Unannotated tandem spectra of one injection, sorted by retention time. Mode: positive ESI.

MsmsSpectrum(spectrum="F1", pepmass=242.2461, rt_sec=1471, mass_to_charge=[73.9741, 101.1004, 102.1075, 124.1310, 128.0751, 156.2061, 165.1930, 172.1566, 181.0986, 182.1370, 186.2106, 196.1964, 200.2238, 205.2584, 206.2228, 207.2574, 224.2017, 225.1912], I=[4, 4, 11, 9, 5, 12, 4, 4, 6, 6, 5, 4, 4, 7, 45, 34, 100, 91])

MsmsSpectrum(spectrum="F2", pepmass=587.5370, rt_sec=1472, mass_to_charge=[271.2001, 282.2745, 289.2356, 306.2760, 370.1888, 434.5123, 445.7465, 447.5241, 489.3827, 499.4943, 513.3979, 527.1650, 530.5356, 550.9064, 555.4529, 569.5005, 570.4116, 578.9867], I=[12, 49, 17, 100, 10, 5, 8, 5, 6, 6, 5, 12, 5, 6, 5, 43, 25, 6])

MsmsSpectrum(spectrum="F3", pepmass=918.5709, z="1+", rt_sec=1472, mass_to_charge=[147.1165, 239.0458, 337.0225, 393.0849, 469.1153, 525.1776, 581.2406, 637.3026], I=[3, 3, 17, 26, 9, 52, 100, 7])

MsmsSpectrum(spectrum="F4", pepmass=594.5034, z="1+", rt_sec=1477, mass_to_charge=[95.0850, 109.1005, 135.1164, 149.1319, 234.0820, 245.2253, 247.2413, 248.0977, 257.1721, 263.2357, 264.1794, 265.2516, 280.2622, 282.2778, 313.2338, 344.1913, 346.2066, 362.2020], I=[5, 5, 4, 4, 7, 12, 6, 8, 4, 23, 5, 8, 13, 32, 31, 41, 100, 5])

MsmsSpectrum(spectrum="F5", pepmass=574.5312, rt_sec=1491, mass_to_charge=[292.9251, 293.2627, 293.7639, 302.2676, 302.7690, 433.8977, 434.3994], I=[2, 65, 22, 6, 2, 100, 51])

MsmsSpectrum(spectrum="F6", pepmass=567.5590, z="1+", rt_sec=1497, mass_to_charge=[266.2341, 282.2688, 283.2571, 284.2910, 285.2734, 379.3852, 395.3625, 396.2572, 423.3618, 435.3447, 493.2975, 495.5483, 507.3004, 509.5004, 529.4343, 537.4904, 549.3480, 550.6042], I=[10, 12, 54, 100, 69, 6, 6, 8, 14, 7, 7, 63, 39, 11, 8, 8, 73, 11])

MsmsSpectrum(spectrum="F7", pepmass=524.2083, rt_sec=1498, mass_to_charge=[104.1063, 184.0726, 241.9434, 242.9434, 263.2356, 486.2325, 488.2385, 524.2131], I=[4, 13, 9, 100, 3, 3, 19, 20])

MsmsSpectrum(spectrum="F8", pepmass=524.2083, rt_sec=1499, mass_to_charge=[184.0856, 239.1781, 263.3014, 282.2278, 384.2976, 392.4045, 433.4934, 449.4621, 463.5492, 469.1318, 471.3273, 486.3177, 487.2241, 488.3241, 489.2942, 505.7936, 506.4791, 507.4813], I=[18, 2, 3, 5, 8, 2, 3, 2, 3, 18, 5, 20, 3, 100, 2, 8, 86, 7])

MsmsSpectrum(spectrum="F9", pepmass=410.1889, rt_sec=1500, mass_to_charge=[140.1223, 154.0755, 171.1644, 283.2085, 310.3584, 321.2959, 347.3088, 348.2305, 349.3052, 350.2995, 351.3026, 364.3587, 364.9824, 368.3119, 375.4434, 391.3943, 392.3362, 393.3893], I=[5, 9, 19, 7, 6, 5, 16, 6, 7, 32, 6, 6, 6, 10, 8, 42, 100, 29])

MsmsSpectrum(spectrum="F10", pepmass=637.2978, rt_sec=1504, mass_to_charge=[356.2010, 393.0845, 525.1772, 581.2402, 637.3022], I=[4, 7, 24, 100, 26])

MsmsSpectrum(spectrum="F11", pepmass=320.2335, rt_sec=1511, mass_to_charge=[123.0553, 128.0781, 137.0938, 153.1507, 165.1122, 177.1147, 179.1466, 182.1362, 196.2133, 198.1590, 236.2832, 238.2509, 260.2227, 264.2308, 285.3166, 301.2259, 302.2019, 303.2653], I=[6, 4, 6, 4, 5, 8, 4, 6, 5, 5, 7, 11, 7, 7, 31, 6, 34, 100])

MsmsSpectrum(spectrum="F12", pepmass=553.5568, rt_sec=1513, mass_to_charge=[248.2297, 265.2599, 266.2557, 270.2870, 271.2810, 272.2637, 282.2872, 283.2665, 284.2621, 535.4494], I=[2, 2, 4, 32, 53, 27, 52, 100, 60, 3])

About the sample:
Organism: Homo sapiens
Instrument: LTQ Orbitrap Velos
This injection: treatment: MERS-CoV delta4b mutant infection; time: 24 hours; material: Calu-3 2B4 cells; method: lipidomics, positive mode
Title: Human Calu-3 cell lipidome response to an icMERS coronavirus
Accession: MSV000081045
